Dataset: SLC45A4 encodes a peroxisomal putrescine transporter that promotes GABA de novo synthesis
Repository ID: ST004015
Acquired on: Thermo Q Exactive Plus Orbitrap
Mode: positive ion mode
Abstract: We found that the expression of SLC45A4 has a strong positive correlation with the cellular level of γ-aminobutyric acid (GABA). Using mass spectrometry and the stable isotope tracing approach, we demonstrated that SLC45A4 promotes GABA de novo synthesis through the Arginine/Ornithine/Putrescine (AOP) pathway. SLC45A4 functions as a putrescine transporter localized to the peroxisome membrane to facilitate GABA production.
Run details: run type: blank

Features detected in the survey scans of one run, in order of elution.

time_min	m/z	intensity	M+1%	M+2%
4.58	142.086	2.6e4	-	-
4.58	102.055	2.5e4	-	-
4.58	337.983	2.3e4	-	-
4.58	150.063	2.1e4	-	-
4.59	286.201	2.3e4	-	-
4.59	307.247	2.3e4	-	-
4.59	182.138	2.2e4	-	-
4.59	245.042	2.2e4	-	-
4.59	114.066	2.2e4	-	-
4.60	316.320	2.4e4	-	-
4.60	141.091	2.3e4	-	-
4.60	372.065	2.3e4	-	-
4.60	221.138	2.3e4	-	-
4.61	289.292	3.3e4	-	-
4.61	112.076	2.6e4	-	-
4.61	237.196	2.1e4	-	-
4.62	135.080	2.7e4	-	-
4.62	109.101	2.6e4	-	-
4.63	186.043	4.5e4	-	-
4.63	88.051	2.4e4	-	-
4.63	312.362	2.6e4	-	-
4.63	166.107	2.2e4	-	-
4.64	316.226	2.7e4	-	-
4.64	339.970	2.1e4	-	-
4.64	447.346	2.1e4	-	-
4.64	256.263	2.1e4	-	-
4.65	144.032	2.2e4	-	-
4.65	250.177	2.2e4	-	-
4.65	201.996	2.9e4	-	-
4.65	222.112	2.4e4	-	-
4.65	401.206	2.4e4	-	-
4.65	181.982	2.3e4	-	-
4.65	363.171	2.1e4	-	-
4.67	197.157	2.3e4	-	-
4.67	240.998	2.8e4	-	-
4.67	245.042	2.4e4	-	-
4.68	560.191	2.5e4	-	-
4.68	324.237	2.4e4	-	-
4.68	350.326	2.4e4	-	-
4.70	448.290	2.5e4	-	-
4.70	195.044	2.4e4	-	-
4.71	144.102	2.3e4	-	-
4.71	133.076	2.2e4	-	-
4.71	114.066	2.2e4	-	-
4.71	176.023	2.2e4	-	-
4.71	166.122	2.1e4	-	-
4.72	201.975	3.0e4	-	-
4.72	230.175	2.2e4	-	-
4.72	294.206	2.1e4	-	-
4.72	316.226	2.3e4	-	-
4.72	324.042	2.2e4	-	-
4.72	248.169	2.2e4	-	-
4.73	90.055	2.3e4	-	-
4.73	167.118	2.1e4	-	-
4.73	300.023	2.1e4	-	-
4.73	300.965	2.5e4	-	-
4.73	182.138	2.2e4	-	-
4.74	162.005	2.3e4	-	-
4.74	227.175	2.2e4	-	-
4.75	284.294	2.4e4	-	-
4.75	388.253	2.2e4	-	-
4.75	264.976	2.1e4	-	-
4.76	422.289	2.5e4	-	-
4.76	264.180	2.3e4	-	-
4.76	324.237	2.2e4	-	-
4.76	301.983	2.1e4	-	-
4.77	209.101	2.1e4	-	-
4.78	209.052	3.5e4	-	-
4.78	240.998	2.3e4	-	-
4.78	254.159	4.0e4	-	-
4.78	203.223	2.9e4	-	-
4.78	162.969	2.7e4	-	-
4.78	316.320	2.3e4	-	-
4.79	168.138	2.4e4	-	-
4.79	186.024	2.2e4	-	-
4.80	340.021	2.3e4	-	-
4.80	245.042	2.5e4	-	-
4.81	237.944	2.2e4	-	-
4.82	350.326	2.3e4	-	-
4.82	144.102	2.1e4	-	-
4.83	150.063	2.6e4	-	-
4.83	181.982	2.5e4	-	-
4.83	282.191	2.3e4	-	-
4.83	141.138	2.2e4	-	-
4.83	162.005	2.2e4	-	-
4.83	384.325	2.7e4	-	-
4.84	82.053	2.5e4	-	-
4.84	200.164	2.3e4	-	-
4.84	153.091	2.1e4	-	-
4.85	180.995	2.7e4	-	-
4.85	127.123	2.4e4	-	-
4.85	264.976	2.4e4	-	-
4.85	286.201	2.4e4	-	-
4.85	182.138	2.2e4	-	-
4.85	318.190	2.1e4	-	-
4.86	324.237	2.5e4	-	-
4.87	218.138	2.3e4	-	-
4.87	198.112	2.2e4	-	-
4.87	114.066	2.1e4	-	-
4.88	184.096	2.5e4	-	-
